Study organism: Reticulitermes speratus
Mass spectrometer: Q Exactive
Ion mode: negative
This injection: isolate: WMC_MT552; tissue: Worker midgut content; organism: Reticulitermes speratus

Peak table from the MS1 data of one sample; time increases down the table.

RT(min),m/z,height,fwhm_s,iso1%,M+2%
32.65,604.4702,3.4e4,11,-,-
32.68,727.4790,4.0e4,25,-,-
32.68,557.8320,3.7e4,13,-,-
32.68,660.7083,3.6e4,18,-,-
32.68,529.8009,3.4e4,13,-,-
32.68,885.5497,2.0e4,9,-,-
32.68,350.8580,2.0e4,22,-,-
32.68,572.7894,1.6e4,18,-,-
32.71,452.8491,1.5e4,45,-,-
32.75,376.8908,1.7e4,16,-,-
32.75,969.5033,1.6e4,13,101,-
32.79,451.8672,1.5e4,39,-,-
32.82,1013.4974,4.0e4,9,-,-
32.82,961.4746,3.1e4,12,-,-
32.82,997.5239,2.8e4,13,-,-
32.82,991.5080,2.6e4,9,-,-
32.86,596.4897,4.2e4,8,-,-
32.86,764.5444,4.2e4,17,43,-
32.86,559.1920,3.3e4,17,-,-
32.86,560.1865,3.1e4,21,-,-
32.86,428.8378,3.0e4,39,-,-
32.86,771.5931,2.8e4,12,-,-
32.86,592.8357,2.6e4,19,-,-
32.89,491.3407,1.9e4,10,-,-
32.89,270.8910,1.9e4,104,-,-
32.89,495.8432,1.8e4,47,-,-
32.89,529.2707,1.5e4,14,-,-
32.92,516.2404,3.8e4,15,-,-
32.92,469.1374,2.9e4,45,-,-
32.92,475.8116,2.6e4,48,-,-
32.92,522.2591,2.5e4,21,-,-
32.92,490.2410,1.7e4,10,-,-
32.92,506.2116,1.7e4,19,-,-
32.92,343.1241,1.6e4,57,-,-
32.92,375.8441,1.5e4,49,-,-
32.92,337.8623,1.4e4,44,-,-
32.96,652.3123,4.1e4,17,-,-
32.96,655.5178,3.8e4,17,45,-
32.96,505.2948,3.0e4,17,-,-
32.96,824.4662,2.7e4,12,-,-
32.96,548.1601,2.5e4,21,-,-
32.96,761.5166,2.2e4,25,-,-
32.96,487.3036,2.1e4,17,-,-
32.96,516.8176,1.7e4,40,-,-
32.96,289.9373,1.6e4,31,-,-
32.96,455.2400,1.4e4,19,-,-
32.99,749.5812,4.0e4,13,54,-
32.99,792.5305,3.7e4,19,-,-
32.99,760.5128,2.6e4,48,-,-
32.99,438.9172,2.4e4,29,-,-
32.99,553.2802,1.4e4,21,-,-
32.99,338.8668,1.4e4,34,-,-
32.99,861.3885,1.4e4,17,-,-
33.03,969.5098,2.6e4,11,-,-
33.03,406.8474,1.5e4,53,-,-
33.07,953.5351,3.6e4,15,-,-
33.07,489.8281,1.7e4,21,-,-
33.10,453.8213,1.9e4,14,-,-
33.10,393.8931,1.9e4,102,-,-
33.10,793.5342,1.7e4,15,-,-
33.10,297.1528,1.5e4,105,-,-
33.14,659.3499,2.2e4,15,-,-
33.14,617.4987,1.9e4,8,-,-
33.14,458.8599,1.8e4,45,-,-
33.14,858.5474,1.7e4,12,-,-
33.14,854.5196,1.7e4,21,-,-
33.14,703.2609,1.4e4,12,-,-
33.17,991.5075,3.3e4,10,-,-
33.17,1013.4987,3.3e4,8,-,-
33.17,740.5228,2.8e4,12,-,-
33.17,997.5228,2.3e4,10,-,-
33.17,430.8856,1.6e4,21,-,-
33.17,368.0051,1.4e4,51,-,-
33.24,364.8691,2.2e4,36,-,-
33.24,562.8139,1.8e4,45,-,-
33.27,585.8193,2.1e4,30,-,-
33.27,661.5283,1.9e4,8,-,-
33.27,523.8488,1.9e4,17,-,-
33.27,888.5672,1.8e4,10,-,-
33.27,374.8952,1.6e4,13,-,-
33.27,920.5630,1.6e4,13,-,-
33.27,662.5309,1.5e4,8,-,-
33.35,325.9061,3.0e4,54,-,-
33.35,676.4922,2.0e4,17,-,-
33.39,900.5060,2.8e4,11,-,-
33.39,501.8576,1.5e4,39,-,-
33.39,242.1759,1.5e4,84,-,-
33.42,1019.5029,3.3e4,8,-,-
33.42,1026.5203,3.1e4,17,58,-
33.42,902.5072,3.1e4,13,-,-
33.42,1042.4947,3.0e4,13,-,-
33.42,974.5063,2.5e4,11,-,-
33.42,942.5551,2.3e4,15,-,-
33.42,253.9184,2.2e4,26,-,-
33.42,725.5210,1.4e4,21,-,-
33.42,327.8771,1.4e4,87,-,-
33.46,738.5068,4.1e4,15,41,-
33.46,504.0779,1.4e4,41,-,-
33.50,854.5874,3.4e4,25,41,-
33.50,617.4994,3.2e4,11,-,-
